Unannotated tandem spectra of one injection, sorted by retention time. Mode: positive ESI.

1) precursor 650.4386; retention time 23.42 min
# m/z	Abund
184.1138	1000
633.6904	408
184.8104	121
632.7914	48
589.5264	34
587.5881	30

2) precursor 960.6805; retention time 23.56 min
# m/z	Abund
943.9491	1000
943.2576	133
441.4572	67
353.4000	67
635.6249	40
942.4655	32

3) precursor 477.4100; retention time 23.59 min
# m/z	Abund
477.4052	1000
364.2774	383
322.2793	181
363.2740	147
461.3786	115
321.2760	93
365.2802	68
209.1505	51
404.3571	48
462.3818	32
210.1548	26
323.2829	22

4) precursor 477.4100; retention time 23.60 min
# m/z	Abund
364.4063	1000
363.4071	375
461.5435	362
322.3729	254
365.3938	205
321.3999	129
462.5419	83
323.3532	40
209.2196	31

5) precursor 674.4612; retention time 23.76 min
# m/z	Abund
601.4478	1000
657.5546	740
545.4645	471
639.6375	221
656.5005	142
583.6115	95
665.7689	86
544.6182	67
616.7258	51
602.3677	51
600.1347	40
615.6990	33
527.4915	33
364.4471	30

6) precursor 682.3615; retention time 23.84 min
# m/z	Abund
581.2416	1000
637.3040	541
525.1801	156
393.0866	36

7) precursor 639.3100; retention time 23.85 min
# m/z	Abund
583.2481	1000
527.1851	317
582.2448	215
639.3104	152
526.1832	133
394.0897	73
395.0909	65
393.0867	39
338.0271	33

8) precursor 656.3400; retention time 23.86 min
# m/z	Abund
377.2622	1000
376.2590	754
611.4236	642
292.2018	255
527.3658	173
293.2053	127
337.0244	55
581.2305	55
526.3659	53
484.2771	53
610.4332	52
485.2736	51
184.0724	48
583.2509	45

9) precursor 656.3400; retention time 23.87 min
# m/z	Abund
639.5374	1000
611.6263	302
610.6425	227
638.6981	88

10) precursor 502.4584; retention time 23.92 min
# m/z	Abund
390.4485	1000
363.4404	430
389.4793	80
140.1649	62
251.3152	36

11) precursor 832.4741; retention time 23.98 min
# m/z	Abund
355.2397	1000
745.8391	673
815.6971	434
814.7098	376
659.5624	373
281.2744	371
196.2010	345
792.1276	294
747.5416	291
429.3269	290
195.1965	257
647.8452	207
503.3371	192
577.4404	154

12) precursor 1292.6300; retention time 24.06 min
# m/z	Abund
1275.2416	1000
1258.3348	616
952.8384	589
1274.0876	554
1101.0186	550
974.6591	549
1099.8945	532
1268.2268	511
897.6157	498
1227.5183	476
1180.5416	386
744.6914	367
1229.8424	366
1052.4086	359

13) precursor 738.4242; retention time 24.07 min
# m/z	Abund
693.7726	1000
283.3381	751
639.5770	334
721.8320	230
720.8046	227
681.4010	132
638.6750	123
637.7029	110
720.0594	105
716.8375	97
675.7463	94
678.6733	87
593.5508	83
677.6505	82

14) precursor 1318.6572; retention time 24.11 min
# m/z	Abund
682.7218	1000
792.2694	908
407.4282	454
1117.6764	432
1302.3759	411
1232.1532	404
1291.5067	400
1281.8800	398
1300.4098	379
788.7006	366
299.1379	361
1033.9309	338
640.9872	336
1036.9822	326

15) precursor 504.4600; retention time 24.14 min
# m/z	Abund
391.5143	1000
390.5577	375
364.5040	372
392.4768	199
363.5102	139
365.4613	86
140.2149	58

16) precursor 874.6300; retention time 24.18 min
# m/z	Abund
310.2818	1000
309.2787	990
311.2849	417
133.0859	220
134.0892	50
90.0631	42
177.1115	35

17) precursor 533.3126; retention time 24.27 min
# m/z	Abund
420.3030	1000
378.3031	312
377.2993	246
392.3238	241
421.3001	239
419.3017	210
525.1615	197
524.1320	133
149.1318	121
277.2458	119
234.1688	110
152.1710	106
525.4573	105
473.9256	105

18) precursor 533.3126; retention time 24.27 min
# m/z	Abund
420.5006	1000
515.6036	315
421.4509	267
377.4579	109
516.5735	66
514.6226	65
488.5327	58
472.8313	54
491.5070	49
524.8319	43
517.5650	42
475.5495	39
497.4727	37
393.4282	31

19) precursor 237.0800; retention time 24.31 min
# m/z	Abund
116.9680	1000
195.0358	862
134.9785	103

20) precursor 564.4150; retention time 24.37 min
# m/z	Abund
480.5102	1000
508.5028	426
546.5657	46
481.4368	33

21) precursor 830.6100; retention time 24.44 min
# m/z	Abund
310.2816	1000
309.2784	951
311.2847	456
133.0858	213
134.0892	50
90.0630	37
177.1117	31

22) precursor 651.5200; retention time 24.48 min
# m/z	Abund
564.4153	1000
184.0732	632
480.3578	502
508.3533	192
185.0768	101
424.2975	67
311.2926	41

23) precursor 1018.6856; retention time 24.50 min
# m/z	Abund
309.2785	1000
103.0390	638
255.2315	130
213.1480	49
147.0649	40

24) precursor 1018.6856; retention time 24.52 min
# m/z	Abund
309.3328	1000
1001.9758	161
1001.1027	58
441.4011	51
969.9926	31

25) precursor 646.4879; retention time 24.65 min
# m/z	Abund
534.5187	1000
631.6763	231
599.6700	219
475.5410	122
541.6179	99
492.5314	76
574.6314	43
535.2070	42
422.4174	38

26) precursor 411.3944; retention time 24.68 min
# m/z	Abund
393.4533	1000
355.3184	344
394.4011	179
369.3312	121
217.1740	76
353.3865	73
299.3544	47
295.2735	40
287.2756	40
283.2843	40
376.4372	38
285.3116	35

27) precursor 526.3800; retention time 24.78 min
# m/z	Abund
184.0731	1000
526.3762	711
104.1070	569
185.0767	382
186.0776	238
105.1102	175
508.3654	145

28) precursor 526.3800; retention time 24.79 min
# m/z	Abund
508.5448	1000
507.5249	150
184.1197	128
509.5381	124
185.1481	60
481.5289	38
186.1410	37
506.5562	37

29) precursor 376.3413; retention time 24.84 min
# m/z	Abund
131.0963	1000
113.1070	328
358.3775	184
331.3737	115
83.1138	104
359.3123	79
95.1225	65
293.3588	60
302.3458	46
320.3559	37

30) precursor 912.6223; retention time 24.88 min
# m/z	Abund
895.8762	1000
227.2815	582
538.4069	491
895.0327	166
871.9580	85
825.8596	81
539.4369	63
652.9030	55
340.3263	47
556.3090	42
863.0621	37
853.0800	36
877.9368	33
487.5500	33

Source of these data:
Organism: Homo sapiens
MS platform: LTQ Orbitrap Velos
Time: 0 h
Material: primary human airway epithelial cells
Method: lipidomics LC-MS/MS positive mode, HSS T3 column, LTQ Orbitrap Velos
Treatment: icMERS-CoV infection
Dataset: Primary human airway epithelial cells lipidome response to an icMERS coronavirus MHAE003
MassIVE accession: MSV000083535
